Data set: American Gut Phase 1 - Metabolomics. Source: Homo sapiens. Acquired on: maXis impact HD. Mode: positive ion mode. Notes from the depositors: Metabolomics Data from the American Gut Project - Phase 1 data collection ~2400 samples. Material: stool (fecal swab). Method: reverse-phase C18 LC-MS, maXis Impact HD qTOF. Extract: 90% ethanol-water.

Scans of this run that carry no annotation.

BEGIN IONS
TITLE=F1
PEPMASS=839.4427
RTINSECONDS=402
121.1017 7
167.0882 7
183.1153 7
185.1342 10
479.3187 12
537.3476 7
539.3582 12
599.3533 19
600.3683 7
657.3908 10
659.3833 15
717.4105 11
718.4214 13
719.3973 9
777.4371 15
778.4432 11
779.4264 41
780.4022 7
821.5484 7
836.9700 8
837.4620 81
839.4473 100
END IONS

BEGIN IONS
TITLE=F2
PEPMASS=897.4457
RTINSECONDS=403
199.1510 3
223.1461 3
335.2743 4
535.3397 3
538.3141 3
597.3417 7
655.3738 3
657.3574 7
715.4019 5
717.3887 5
775.4487 6
776.4212 4
777.4014 6
835.4462 10
836.4576 4
837.4307 10
838.4376 5
864.5323 3
893.4488 3
894.5259 3
895.4674 61
897.4465 100
END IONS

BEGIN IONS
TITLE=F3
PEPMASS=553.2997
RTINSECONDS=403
89.0635 5
93.0698 9
105.0711 6
119.0835 8
140.0780 5
175.1451 5
177.1118 6
231.2098 14
232.2184 6
253.2152 11
254.2166 7
257.2266 6
373.2321 9
375.2940 5
433.2450 7
446.2774 5
473.2866 6
493.2845 17
494.2691 6
550.3505 6
551.3213 21
553.3022 100
END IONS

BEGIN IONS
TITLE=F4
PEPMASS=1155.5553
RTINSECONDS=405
181.1041 4
199.1514 7
673.4053 4
793.4485 7
853.4641 4
915.4645 5
916.3829 4
973.5165 14
975.4791 6
976.5015 4
977.4846 4
1033.5265 5
1035.5024 13
1036.5109 13
1093.5752 8
1095.5416 13
1096.5228 7
1097.5282 5
1151.5835 5
1152.6014 4
1153.5780 46
1155.5562 100
END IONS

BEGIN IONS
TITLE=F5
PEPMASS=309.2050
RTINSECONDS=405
85.0266 9
126.0675 3
137.0080 5
145.1012 4
171.0160 5
177.1607 6
197.0843 4
245.1362 5
246.1366 3
251.1297 4
259.2397 4
290.0386 5
307.1602 4
307.2542 5
309.2036 100
END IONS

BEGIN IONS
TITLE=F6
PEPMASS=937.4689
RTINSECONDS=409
119.0858 7
133.0836 4
145.1024 6
221.1249 4
435.3226 4
517.3387 6
518.3326 4
577.3490 11
581.4327 5
637.3751 12
638.3763 8
697.3989 10
757.4156 13
763.3455 4
784.5417 4
817.4305 14
818.4268 5
877.4664 16
878.4506 4
930.2746 4
935.5477 4
937.4738 100
END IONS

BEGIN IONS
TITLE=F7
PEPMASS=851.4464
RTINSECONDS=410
79.0474 5
131.0892 4
165.0946 5
177.1140 4
201.1603 5
410.3164 3
469.3404 5
491.3108 8
492.3147 4
551.3257 9
552.3414 6
611.3574 13
671.3828 11
731.3953 11
732.4017 4
791.4110 13
792.4199 11
819.5444 4
847.4616 5
849.4495 8
849.5116 4
851.4398 100
END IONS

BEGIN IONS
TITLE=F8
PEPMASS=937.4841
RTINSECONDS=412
173.1297 4
231.1423 3
235.1549 3
496.3491 3
577.3599 7
637.3688 11
638.3516 4
697.3962 12
757.4094 4
758.4146 6
817.4316 12
818.4377 8
856.4810 3
877.4706 9
878.4560 7
879.4550 3
932.5652 4
933.5223 5
935.4771 4
935.5145 6
935.5787 4
937.4796 100
END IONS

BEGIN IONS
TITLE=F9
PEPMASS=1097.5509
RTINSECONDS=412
602.8435 6
617.3798 11
618.3929 7
737.4175 7
738.4574 8
795.4732 10
797.4442 7
798.4415 6
857.4564 13
915.5012 8
917.4752 12
919.5103 8
975.5238 17
977.5162 9
1035.5441 8
1036.5615 10
1037.5315 23
1038.5177 6
1094.5720 7
1094.6295 6
1095.5712 88
1097.5608 100
END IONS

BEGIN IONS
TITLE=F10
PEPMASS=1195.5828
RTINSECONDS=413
159.0862 7
239.1823 7
313.2404 5
403.4263 6
573.3961 6
656.3895 6
775.4344 10
777.4525 6
816.3262 5
835.4337 8
836.4460 6
895.4637 10
955.5135 7
1015.5197 10
1075.5406 13
1076.5398 8
1135.4761 5
1135.5829 17
1139.5726 6
1181.2979 6
1191.8156 6
1195.5907 100
END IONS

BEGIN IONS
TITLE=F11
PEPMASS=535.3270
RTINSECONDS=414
95.0867 4
124.0866 6
147.0781 6
153.0905 6
170.0915 5
184.1112 4
233.1751 4
275.2058 4
275.2446 7
285.1240 5
320.1862 6
333.2275 5
334.2991 4
356.2351 5
357.2349 4
449.2567 7
460.3446 5
492.9831 5
531.8084 5
532.3682 6
533.3556 8
535.3244 100
END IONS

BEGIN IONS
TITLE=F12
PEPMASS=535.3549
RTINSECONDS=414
86.1087 70
89.0591 65
102.0668 74
111.1181 65
117.0932 89
131.0723 72
140.0850 76
165.0816 61
174.0689 74
178.0852 72
208.1763 59
221.1324 61
271.1577 100
290.2582 65
317.7264 80
337.9227 57
356.0442 67
397.3811 72
404.2046 72
413.3110 76
497.8695 89
533.2019 72
END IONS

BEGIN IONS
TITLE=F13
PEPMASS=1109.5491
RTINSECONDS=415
173.1343 5
223.1509 4
245.1304 4
265.1804 4
668.4176 4
689.4016 5
759.9351 4
862.3929 4
869.4704 18
929.4899 9
930.4979 7
989.5145 13
990.4908 8
991.5060 6
992.5834 5
1049.5253 16
1050.5392 11
1051.5277 6
1105.5909 6
1106.5371 4
1106.6000 5
1109.5486 100
END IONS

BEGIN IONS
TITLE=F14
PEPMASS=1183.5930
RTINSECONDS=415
145.0975 4
170.1015 5
185.1315 4
189.1195 5
299.0684 5
389.3098 5
643.4068 5
941.5408 6
943.4680 6
943.5288 5
1001.5508 5
1003.5372 10
1004.5347 5
1061.5697 5
1064.5485 6
1121.6094 10
1122.6041 6
1123.5627 14
1179.6042 12
1180.5735 12
1181.6049 83
1183.5890 100
END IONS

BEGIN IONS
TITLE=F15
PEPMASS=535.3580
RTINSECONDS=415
89.0584 3
121.0649 5
131.0688 9
133.0920 5
137.1351 5
145.0968 4
177.1161 5
209.0550 4
233.2384 4
267.2103 4
287.1382 4
293.2484 7
353.2732 4
363.1983 3
399.1716 4
441.4841 4
458.2979 4
518.4024 4
532.4111 5
533.3500 4
533.8481 7
535.3583 100
END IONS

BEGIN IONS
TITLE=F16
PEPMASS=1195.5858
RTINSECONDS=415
171.1204 6
657.4017 4
693.4342 6
715.4026 6
833.4600 5
835.4716 6
895.4805 7
955.4819 5
1015.5190 8
1016.5145 6
1075.5341 16
1076.5513 10
1135.5731 14
1136.5681 8
1137.5646 5
1150.0210 5
1191.6375 6
1192.6333 5
1192.6881 5
1192.7621 5
1193.5724 9
1195.5815 100
END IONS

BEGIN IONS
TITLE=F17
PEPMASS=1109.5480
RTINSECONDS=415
107.0895 3
177.1199 5
185.1284 4
207.1251 5
549.3843 5
689.3934 7
690.4493 4
749.4257 3
749.4808 4
750.4328 4
809.4471 6
869.4507 6
929.4818 12
930.5063 5
931.5156 4
989.5037 7
990.5012 6
991.5204 4
1049.5333 14
1050.5333 4
1105.5555 5
1109.5476 100
END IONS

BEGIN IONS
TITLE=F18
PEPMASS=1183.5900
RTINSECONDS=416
183.1168 6
249.1666 4
583.3778 4
703.4326 4
883.4673 4
941.5238 4
943.4902 5
944.4998 4
1001.5408 4
1003.5305 9
1004.5397 5
1061.5692 8
1063.5487 13
1064.5400 5
1121.6019 10
1122.5991 5
1123.5614 11
1124.5735 9
1179.5919 4
1180.5988 9
1181.6141 42
1183.5900 100
END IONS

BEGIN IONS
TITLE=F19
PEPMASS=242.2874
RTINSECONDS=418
85.1009 4
130.9637 1
184.1793 1
240.2789 1
242.2843 100
END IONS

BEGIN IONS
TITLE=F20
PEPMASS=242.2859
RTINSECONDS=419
85.1002 3
99.1175 2
103.0373 1
223.1619 1
242.2863 100
END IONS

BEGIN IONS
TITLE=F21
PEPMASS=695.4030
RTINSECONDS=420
76.0787 6
133.0995 9
165.0945 8
177.1163 12
276.1514 6
395.2927 10
455.3095 18
515.2415 6
515.3322 11
516.3418 10
552.5322 16
573.3819 10
575.3556 18
576.3618 16
633.4090 7
635.3771 30
636.3826 10
692.3745 6
692.7750 6
693.4172 40
693.5622 8
695.3962 100
END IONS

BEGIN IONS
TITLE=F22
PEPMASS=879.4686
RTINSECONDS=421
133.0958 10
161.1334 18
203.1505 12
261.9826 9
352.2142 9
448.2996 9
579.3607 16
580.3754 9
639.3882 22
640.3414 9
640.3936 11
657.3491 9
699.4003 12
759.4287 15
759.7565 9
762.4257 10
819.4360 14
819.4705 10
820.4503 11
833.4794 9
877.1875 12
879.4727 100
END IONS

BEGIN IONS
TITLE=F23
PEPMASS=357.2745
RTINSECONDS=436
77.0047 8
123.1136 10
130.0778 8
133.1002 8
136.1245 8
146.0635 8
187.1091 9
195.1402 12
201.1045 8
215.1761 10
233.2292 15
235.1723 10
257.1866 12
275.1982 7
285.0061 7
300.0299 10
321.3222 7
332.3057 15
340.3110 8
355.2679 8
355.3268 12
357.2776 100
END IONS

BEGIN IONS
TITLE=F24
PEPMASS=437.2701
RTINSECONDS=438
81.0717 18
95.0880 9
97.0993 10
98.9842 100
101.0946 14
105.0704 13
123.1292 10
151.1489 15
155.0104 15
169.0305 12
207.1793 12
207.2144 10
234.1624 10
311.2943 10
315.2697 10
317.2563 14
320.2023 11
338.7345 11
377.2630 43
378.2712 11
435.3057 27
435.3498 11
END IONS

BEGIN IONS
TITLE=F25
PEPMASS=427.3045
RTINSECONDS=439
98.9820 10
121.0884 7
135.1131 14
157.0153 8
161.0980 10
183.0455 7
183.0697 13
197.1245 8
221.2231 5
247.2437 8
263.2737 7
293.1470 9
333.1518 7
385.1990 5
391.3383 9
424.2990 9
425.0450 6
425.2556 7
425.3600 10
427.3024 100
END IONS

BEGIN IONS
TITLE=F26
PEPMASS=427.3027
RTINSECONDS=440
98.9881 10
103.0413 6
123.1172 8
144.0808 10
237.2197 10
239.1131 5
246.1942 11
293.2793 7
403.8835 7
425.1741 9
425.2533 6
425.3153 6
427.3060 100
END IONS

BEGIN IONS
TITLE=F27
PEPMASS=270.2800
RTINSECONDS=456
88.0755 1
106.0430 1
149.0934 2
184.0743 1
231.1111 1
248.7361 2
268.3155 2
270.2798 100
END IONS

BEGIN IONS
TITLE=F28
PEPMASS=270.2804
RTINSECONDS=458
193.0789 1
242.2455 2
257.8195 2
270.2809 100
END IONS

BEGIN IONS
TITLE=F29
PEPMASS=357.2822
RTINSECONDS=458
83.0869 9
95.0819 17
133.1039 11
135.1184 25
149.1344 25
161.0947 9
163.1134 15
163.1506 9
173.1309 11
175.1089 9
175.1449 11
176.1476 10
188.1597 14
193.1239 9
215.1821 17
229.1589 9
247.1967 11
248.1764 9
249.1861 17
261.1886 11
341.8318 9
357.2781 100
END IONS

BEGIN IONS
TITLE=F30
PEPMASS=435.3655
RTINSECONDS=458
98.9849 100
121.1058 5
123.1128 4
131.0841 7
137.1357 7
151.1540 9
155.0107 5
155.1521 6
160.0374 8
178.0620 5
227.1988 5
267.1734 6
307.2998 5
315.2254 4
352.9797 8
373.3514 6
375.2808 5
399.3279 5
410.2918 4
413.1219 5
419.3364 5
433.3155 10
END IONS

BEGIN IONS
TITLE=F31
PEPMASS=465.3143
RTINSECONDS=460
81.0737 10
94.0713 6
111.0683 11
116.9402 8
123.1168 8
149.1374 6
164.1384 8
172.0293 7
179.1733 8
183.0471 7
190.1223 9
209.1951 12
269.0844 6
297.0706 7
351.2167 12
382.3563 13
405.2900 17
406.2931 12
406.3411 6
420.7498 12
437.2032 10
465.3173 100
END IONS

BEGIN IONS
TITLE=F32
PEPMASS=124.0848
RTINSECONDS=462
123.0146 6
123.0586 4
123.0912 11
124.0879 100
END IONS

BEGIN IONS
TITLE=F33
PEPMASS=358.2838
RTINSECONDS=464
81.0707 29
83.0866 26
93.0718 29
109.1002 57
121.0947 31
133.1049 51
135.1170 26
144.0193 26
147.1213 31
149.1317 46
150.1362 34
185.1486 27
189.1537 33
201.1609 26
205.1561 32
229.1603 56
235.1678 27
243.1655 27
247.1613 42
301.2240 48
308.8993 52
358.2840 100
END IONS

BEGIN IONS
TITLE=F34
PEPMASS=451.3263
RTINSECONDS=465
81.0717 9
83.0827 6
89.0619 6
98.9853 14
111.1196 7
125.1297 6
133.0845 7
148.1252 5
155.0132 41
155.1864 8
157.1330 8
181.1973 6
183.0418 100
187.0379 5
235.1755 6
289.2711 6
326.3188 6
389.2679 6
404.1823 6
440.2977 6
449.2976 7
449.3377 6
END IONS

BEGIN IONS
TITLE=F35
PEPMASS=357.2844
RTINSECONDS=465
83.0864 35
95.0198 37
135.1158 100
149.1333 58
155.0708 44
175.1108 67
175.1503 35
179.1776 35
195.1375 76
223.1721 35
229.2063 42
235.2361 72
243.1769 41
243.7548 36
261.1858 92
267.2676 88
314.3033 35
332.3137 38
333.3106 49
350.3143 35
355.2457 36
355.2919 45
END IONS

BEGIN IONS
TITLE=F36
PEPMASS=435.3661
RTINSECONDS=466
98.9856 100
100.9889 5
116.9911 6
147.1195 5
151.1469 9
175.1025 5
180.9840 4
216.9978 5
229.0018 5
267.1731 6
279.2932 7
363.3055 4
365.0613 6
377.2813 5
433.3083 4
435.3707 7
END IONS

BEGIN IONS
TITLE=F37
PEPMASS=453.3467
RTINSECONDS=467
83.0869 11
97.1023 14
98.9826 8
109.0992 12
115.1095 16
117.0833 8
123.1156 8
127.0157 7
151.1489 9
155.0116 49
156.0145 13
183.0422 100
187.0328 8
201.1576 8
219.9043 15
234.0765 10
249.2605 9
325.3163 9
363.2713 9
387.2614 9
410.1719 11
451.1892 9
END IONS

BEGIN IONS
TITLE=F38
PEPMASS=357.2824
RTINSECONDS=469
105.0709 5
107.0874 5
114.0816 5
115.0775 5
117.0708 11
119.0877 8
125.1257 6
145.1029 7
147.1179 6
149.1309 10
163.1578 8
169.1033 9
207.1435 5
215.1818 6
224.1633 6
261.1815 9
290.8966 5
332.3127 11
333.2950 6
341.3073 5
355.3331 5
357.2780 100
END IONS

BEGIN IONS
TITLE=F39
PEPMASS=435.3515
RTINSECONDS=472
95.0897 6
97.1058 6
98.9837 100
116.9978 16
147.1208 5
162.9077 4
169.0255 6
169.0993 6
177.1650 4
179.0059 4
198.0014 4
226.1198 4
233.9832 5
243.1340 4
244.1503 4
246.9949 5
267.0917 6
267.1693 4
288.9936 4
297.0988 4
377.3054 4
433.2961 11
END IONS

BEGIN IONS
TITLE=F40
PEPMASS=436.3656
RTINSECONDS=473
85.1040 5
98.9851 100
116.9941 17
137.1059 5
155.0082 4
169.0331 4
170.0364 3
229.0014 3
249.0793 4
267.1727 4
269.0429 3
269.0841 4
317.2476 4
318.3252 2
331.2976 4
389.8236 3
391.3421 5
434.2979 5
434.3432 4
END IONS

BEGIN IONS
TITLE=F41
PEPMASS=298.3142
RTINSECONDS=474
80.0585 5
109.1055 7
119.0892 6
126.1353 4
174.1028 5
180.1848 7
238.2473 8
254.2858 4
256.2657 100
257.2691 31
258.2686 9
279.2664 5
296.2954 4
298.3151 58
END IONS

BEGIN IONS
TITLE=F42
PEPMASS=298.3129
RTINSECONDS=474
83.0880 4
97.1011 3
98.1020 5
102.0961 4
137.1347 3
182.1924 2
255.2712 3
255.8916 2
256.2628 100
256.7171 2
256.9126 3
257.2673 30
258.2752 4
275.9477 4
283.1727 3
298.3108 62
END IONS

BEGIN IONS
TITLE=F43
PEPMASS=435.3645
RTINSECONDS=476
98.9850 100
99.0183 3
116.9957 8
121.1043 5
162.9956 3
164.9863 4
165.1671 3
167.0773 4
169.0323 7
183.0993 4
198.2189 5
213.0034 4
215.0055 2
229.0058 4
239.1566 4
267.0985 4
267.1700 12
282.7112 5
417.3605 4
433.2471 3
433.3018 4
END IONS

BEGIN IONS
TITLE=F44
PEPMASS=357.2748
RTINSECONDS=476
77.0058 43
77.0198 40
81.0689 67
95.0877 85
109.1008 88
117.0770 45
131.0866 47
135.1183 68
137.1321 95
144.0893 41
165.1009 51
170.1964 49
178.1356 53
189.1302 45
203.1768 45
215.1823 84
248.1711 44
261.1864 100
314.3027 48
332.3091 68
338.3399 59
355.2472 48
END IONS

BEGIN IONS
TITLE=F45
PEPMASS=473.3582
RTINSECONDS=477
87.0476 9
89.0618 10
102.8603 10
112.1176 9
115.1147 32
117.0916 50
141.0822 9
146.1128 12
164.0813 10
175.1324 33
201.0634 11
213.1912 9
275.2651 9
290.3013 9
330.2216 9
332.1274 14
335.2924 13
367.7069 9
398.3317 9
398.4519 12
429.2997 13
471.3289 100
END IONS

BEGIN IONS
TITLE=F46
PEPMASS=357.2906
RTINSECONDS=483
83.0861 59
116.9658 36
125.0600 36
128.1099 41
131.0869 77
135.1185 47
145.1032 54
147.1201 59
158.1095 41
169.1065 51
179.1055 38
190.8742 40
201.1615 40
204.1827 42
225.1687 72
247.1711 59
249.1872 42
261.1843 100
297.9016 42
321.2490 41
332.3107 73
339.3542 36
END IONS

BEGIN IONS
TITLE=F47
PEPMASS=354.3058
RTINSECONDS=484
75.0232 10
77.0008 10
79.0224 9
103.0654 10
112.0655 11
117.0724 8
131.0878 26
133.0987 9
161.1330 8
163.1514 10
164.9779 8
215.1787 8
221.1451 8
243.2178 10
290.8262 8
308.9018 10
313.2869 22
331.3057 100
332.3103 24
342.9826 9
349.3138 9
350.3152 14
END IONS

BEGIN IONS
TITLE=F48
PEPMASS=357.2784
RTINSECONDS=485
75.0274 6
85.0491 6
101.0635 8
107.0871 7
121.1002 8
133.1003 11
135.1186 16
139.0764 11
145.1064 8
165.1334 6
175.1042 8
177.1601 6
178.1713 6
243.2134 10
248.1825 6
258.1878 6
261.1903 7
279.3041 6
315.2311 6
321.2751 7
355.3215 7
357.2810 100
END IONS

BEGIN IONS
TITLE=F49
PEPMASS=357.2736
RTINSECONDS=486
75.0288 80
81.0628 64
109.1009 87
118.0814 54
121.1031 49
133.0835 49
133.0998 49
135.0826 65
145.1027 62
147.1197 72
163.1546 54
183.1195 49
247.1730 100
261.1872 61
275.2199 64
283.2469 49
297.3155 74
310.3187 71
311.8942 46
339.2732 93
355.2417 78
355.2975 49
END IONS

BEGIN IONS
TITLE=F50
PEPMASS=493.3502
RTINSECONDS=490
98.9910 10
123.1242 9
137.1345 6
152.1530 5
170.9763 5
267.1729 5
307.1585 7
311.3037 8
313.2699 5
337.2335 5
401.7841 7
433.3400 12
435.3568 6
436.3504 5
457.3452 16
467.8470 5
472.9802 12
475.3195 7
491.4657 5
493.3469 100
END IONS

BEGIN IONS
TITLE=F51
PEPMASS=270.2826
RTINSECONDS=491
85.1044 5
97.0998 2
98.0952 2
189.1120 2
211.0764 1
225.1180 2
253.1204 2
254.2439 2
270.2805 100
END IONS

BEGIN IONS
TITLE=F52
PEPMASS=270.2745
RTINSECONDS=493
85.1031 100
98.0894 47
111.0462 34
112.1136 29
126.1471 60
151.1478 40
201.0348 36
228.2283 31
239.1706 66
259.9545 71
END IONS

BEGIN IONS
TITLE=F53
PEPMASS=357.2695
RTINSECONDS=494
81.0730 48
104.0747 39
113.0270 46
133.1035 100
135.1177 42
149.1332 84
150.1362 39
181.1260 40
203.1823 54
215.1503 57
221.1452 54
227.1466 45
233.1595 40
234.1906 42
267.1776 42
273.2247 51
275.1953 82
332.3035 78
333.3028 57
355.2212 40
355.2836 64
355.3278 69
END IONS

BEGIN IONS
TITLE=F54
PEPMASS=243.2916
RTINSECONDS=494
85.1025 48
124.0784 9
189.1272 9
238.8948 14
243.2901 100
END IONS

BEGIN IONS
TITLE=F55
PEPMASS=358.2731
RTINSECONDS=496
84.0893 53
85.0666 67
95.0874 100
121.1018 56
127.0752 46
147.1188 42
149.1001 51
168.1477 81
174.1409 47
175.1130 72
175.1539 68
190.1681 40
223.1635 46
225.1594 60
229.1918 53
249.1893 46
261.1870 56
274.1920 40
275.2104 51
283.2866 60
300.3366 46
315.3495 70
END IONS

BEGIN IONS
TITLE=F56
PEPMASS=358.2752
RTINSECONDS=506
81.0696 53
91.0471 55
107.0865 72
110.1030 57
135.1166 51
151.1043 66
159.1163 100
163.1485 87
165.0946 47
169.1075 83
177.1175 58
181.1213 57
202.8884 57
205.1592 66
211.1483 68
215.1719 60
274.8853 64
275.2063 64
315.2387 57
320.0453 49
340.2736 49
340.3624 58
END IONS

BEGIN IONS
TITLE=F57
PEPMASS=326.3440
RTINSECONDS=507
78.0044 4
81.0735 5
142.1108 4
157.0907 4
237.0633 3
245.0611 2
251.0070 3
265.2560 3
284.1450 2
284.2965 100
285.2951 15
286.3088 7
324.3252 6
326.3401 36
END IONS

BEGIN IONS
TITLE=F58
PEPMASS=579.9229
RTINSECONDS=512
81.0319 23
99.0854 23
110.9845 25
117.0952 30
137.0950 26
173.1548 100
175.1130 23
177.1128 26
214.1578 30
233.1779 42
255.0025 37
261.1372 31
272.1896 30
272.7016 30
289.2446 32
294.3130 26
360.2489 31
405.3188 27
519.3621 45
576.4603 26
577.4094 27
577.4866 38
END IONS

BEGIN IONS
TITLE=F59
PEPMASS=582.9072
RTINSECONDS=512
81.0380 5
87.0451 5
95.0872 4
115.1138 13
117.0952 11
144.1051 4
185.1349 7
214.1560 13
229.1345 4
232.2096 4
243.1837 4
244.1649 4
264.1780 4
289.2332 7
369.2666 5
400.2409 4
519.3682 4
525.4111 5
572.4196 4
580.5552 4
581.2583 6
582.9100 100
END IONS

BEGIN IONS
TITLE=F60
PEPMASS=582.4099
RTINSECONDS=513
115.1124 14
139.1534 3
173.1503 6
175.1316 4
175.1661 2
185.1311 3
214.1520 3
232.1930 2
233.1436 2
249.2059 2
253.1917 2
272.1987 3
272.7054 5
302.7233 2
307.2377 2
475.9955 3
482.3737 3
526.4360 2
579.9222 7
580.3912 3
580.4340 3
582.4037 100
END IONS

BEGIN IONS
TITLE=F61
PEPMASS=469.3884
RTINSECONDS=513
165.0435 6
173.0132 10
184.0472 6
215.0965 6
229.1782 7
239.0920 6
250.2611 7
261.2499 7
278.9004 6
318.1615 6
347.2289 7
381.3234 6
391.7259 5
393.1852 7
428.9758 6
466.5012 11
466.5433 15
466.8314 10
467.2809 9
467.3805 8
467.5428 6
469.3890 100
END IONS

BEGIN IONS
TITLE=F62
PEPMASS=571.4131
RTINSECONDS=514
81.0318 78
87.0467 26
99.0788 17
101.0988 24
115.1122 100
117.0924 79
173.1546 94
174.1569 11
175.1369 41
185.1348 66
214.1575 72
231.1954 37
233.1774 37
243.1820 15
249.2106 17
251.1872 21
262.1924 12
289.2366 17
371.2431 25
429.2857 14
543.3878 12
569.2984 12
END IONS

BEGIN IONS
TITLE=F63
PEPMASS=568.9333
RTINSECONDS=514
81.0318 35
87.0460 10
101.0984 9
115.1127 81
117.0924 35
123.1148 10
173.1550 100
175.1326 11
185.1363 29
214.1565 41
231.1944 42
233.1731 17
243.1722 17
281.2978 10
282.2838 13
284.3038 9
289.2333 22
291.2183 10
310.3193 9
347.2776 14
429.2810 11
566.5673 8
END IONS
